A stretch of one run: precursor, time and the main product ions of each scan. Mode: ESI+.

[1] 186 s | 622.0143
155.101/10
171.098/13
226.130/10
274.942/9
287.958/12
289.949/13
291.948/8
311.960/8
331.963/14
333.961/10
351.964/18
353.960/10
393.976/29
395.967/9
413.986/19
415.976/13
455.995/25
457.984/9
475.997/34
477.994/39
478.985/11
540.011/100
541.014/18
558.016/26

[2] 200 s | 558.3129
120.101/5
126.075/4
127.107/7
143.103/4
171.094/4
199.156/5
217.142/4
263.149/100
264.152/19
314.182/4
360.198/70
361.201/20

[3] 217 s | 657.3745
171.164/8
195.125/3
197.141/4
199.156/16
263.150/59
264.149/8
296.200/3
298.218/4
360.200/100
361.199/17
362.205/3

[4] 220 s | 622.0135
120.102/11
171.091/16
233.177/9
244.135/10
267.950/10
269.950/12
287.959/10
289.956/13
290.936/10
311.959/8
318.184/21
331.965/20
351.977/15
393.975/24
413.978/20
415.980/18
455.988/19
457.990/11
475.997/24
477.991/34
540.007/100
541.010/11
558.015/30

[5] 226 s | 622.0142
189.097/10
247.940/9
261.161/9
267.953/9
269.941/12
287.956/8
289.952/28
290.938/13
329.967/9
331.962/21
333.960/11
349.970/9
351.966/18
373.974/10
393.976/31
413.980/16
415.977/11
455.988/23
456.990/8
457.988/9
475.995/27
477.994/39
540.008/100
541.015/12
558.023/34

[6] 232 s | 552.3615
183.163/25
184.168/3
211.159/40
212.155/6
229.167/100
230.168/13
296.239/2
306.228/6
324.235/9
325.240/4
342.244/2
439.296/3

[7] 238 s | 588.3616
120.100/36
183.164/52
184.170/8
199.194/11
211.156/44
212.158/9
217.146/76
218.147/13
227.185/8
231.183/22
245.139/100
246.141/19
324.237/18
325.240/6
330.219/5
340.212/5
358.219/37
359.223/11
441.307/12
443.304/10
471.300/14
472.302/5

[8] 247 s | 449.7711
112.107/12
120.100/12
127.100/5
142.115/11
154.113/6
155.099/10
156.112/10
157.124/9
169.124/25
183.165/16
186.147/9
197.116/39
214.143/34
217.146/9
231.184/11
233.175/6
245.138/4
274.165/6
294.164/8
311.189/19
413.232/30
414.240/9
430.258/100
431.265/29
441.229/13
442.226/5

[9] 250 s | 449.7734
112.107/9
120.100/7
140.100/6
142.116/10
154.117/5
155.098/9
156.110/6
157.123/8
169.123/31
183.162/17
186.150/10
197.116/33
214.143/41
217.145/10
231.183/9
235.135/5
245.143/5
274.161/8
294.165/8
302.157/5
311.193/14
413.234/35
414.239/12
430.259/100
431.261/31
432.259/5
441.227/13
447.265/5

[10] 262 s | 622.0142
267.952/10
269.948/9
287.957/12
289.960/11
290.936/9
292.931/9
331.962/16
351.967/18
373.968/8
393.974/37
413.980/26
415.972/23
455.995/18
475.996/22
477.993/48
540.007/100
541.011/15
558.021/29

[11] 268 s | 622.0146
186.975/10
269.949/10
274.941/15
287.958/12
289.952/15
290.936/8
311.956/10
329.966/12
331.957/28
333.956/8
349.968/8
351.967/10
393.973/38
395.976/9
413.978/12
415.978/15
455.990/33
457.985/9
475.996/29
477.992/50
478.988/14
540.008/100
541.015/13
558.018/43

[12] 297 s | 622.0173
269.946/14
274.940/8
287.956/12
289.951/14
290.943/9
311.961/11
331.962/10
351.967/15
373.972/9
393.974/28
413.973/23
415.977/14
455.991/22
457.981/11
475.999/22
477.991/43
540.007/100
541.007/17
558.017/35

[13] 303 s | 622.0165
126.009/13
186.976/11
227.938/9
245.949/10
247.947/8
269.951/10
274.944/12
287.955/12
289.950/8
290.937/10
291.949/10
309.960/11
329.965/9
331.962/23
351.968/18
393.976/36
413.982/21
415.979/21
455.989/22
457.985/13
475.996/31
477.991/31
540.008/100
541.005/13
558.017/28

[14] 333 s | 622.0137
269.947/16
274.941/9
287.955/15
289.955/15
290.938/11
329.962/10
331.957/19
351.965/14
393.977/40
413.976/16
415.975/23
455.983/19
457.984/13
475.991/26
477.993/47
540.010/100
541.009/13
558.015/31

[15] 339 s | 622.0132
245.944/10
267.950/10
269.951/11
289.958/13
291.949/11
309.956/11
331.966/14
351.968/20
393.980/27
413.979/29
415.980/17
455.990/21
457.986/13
475.996/17
477.992/39
540.009/100
541.009/21
558.023/35

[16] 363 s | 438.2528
205.208/2
223.217/2
266.258/16
267.259/5
297.252/100
298.253/22
299.259/3
303.127/3

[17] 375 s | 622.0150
155.027/10
245.947/10
274.946/11
289.952/13
290.937/9
299.268/62
329.957/10
331.963/14
351.966/13
373.971/10
391.980/9
393.978/28
413.983/22
415.975/19
419.222/13
455.987/23
457.992/13
476.000/29
477.988/36
540.006/100
541.013/11
558.014/23

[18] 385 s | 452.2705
237.232/3
280.273/15
281.277/3
311.267/100
312.269/22
313.272/2

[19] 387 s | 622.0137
331.968/18
351.965/17
373.967/15
393.976/40
413.981/21
415.976/19
455.990/18
475.995/23
477.995/33
540.011/100
558.019/40

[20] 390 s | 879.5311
216.075/4
268.272/6
299.267/100
300.270/18
301.272/2
379.228/8
422.270/13
423.275/4
440.279/31
441.281/7

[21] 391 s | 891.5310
155.028/5
216.072/7
268.270/7
280.278/7
299.266/93
300.270/15
311.265/100
312.271/18
379.226/11
391.224/8
419.221/10
422.269/19
423.272/4
434.267/16
435.273/4
440.280/37
441.278/6
452.280/25
453.282/6
462.263/14
463.263/5
474.274/4

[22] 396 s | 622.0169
269.947/20
287.962/12
289.957/17
291.948/13
331.960/23
373.979/13
393.972/32
411.984/14
413.978/20
415.978/18
455.994/34
475.997/30
477.992/54
540.011/100
541.008/13
558.023/29

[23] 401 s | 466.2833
121.121/2
155.027/2
233.238/3
294.289/13
295.292/3
299.269/3
325.280/100
326.284/22

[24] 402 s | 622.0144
245.946/13
287.960/22
289.948/17
331.958/17
351.970/21
393.975/39
413.980/15
415.975/16
455.991/21
475.998/22
477.993/41
540.009/100
541.009/17
558.012/32

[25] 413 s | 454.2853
239.247/3
257.256/5
282.289/13
283.290/3
311.266/3
313.282/100
314.284/21
315.285/3
451.231/15
452.237/6

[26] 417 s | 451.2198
124.059/10
282.288/21
311.265/4
313.281/100
314.281/5

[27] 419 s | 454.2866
239.247/2
257.259/2
282.288/19
283.296/4
313.283/100
314.285/25
398.335/2

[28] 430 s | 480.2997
99.003/2
155.026/2
247.251/2
265.262/4
308.302/21
309.306/3
339.296/100
340.298/25
341.299/3

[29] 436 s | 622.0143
269.942/10
331.958/12
373.973/11
393.973/27
413.977/18
415.979/13
455.982/15
475.996/18
477.994/32
540.007/100
541.006/12
558.018/24

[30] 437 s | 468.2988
155.027/4
296.303/19
297.308/4
327.297/100
328.300/27
329.310/2
468.298/3

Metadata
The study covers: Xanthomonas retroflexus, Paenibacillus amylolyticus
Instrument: microTOF LC
Preparation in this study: Agar plugs extracted with methanol, butanol and ethyl acetate, pooled, dried and redissolved in 20% methanol. Kinetex C18 column, water/acetonitrile with formic acid gradient, micrOTOF-Q II, positive ESI, data-dependent MS/MS.
Medium: 50% tryptic soy agar
Time: 24 h
Extract: pooled methanol, butanol and ethyl acetate
Study: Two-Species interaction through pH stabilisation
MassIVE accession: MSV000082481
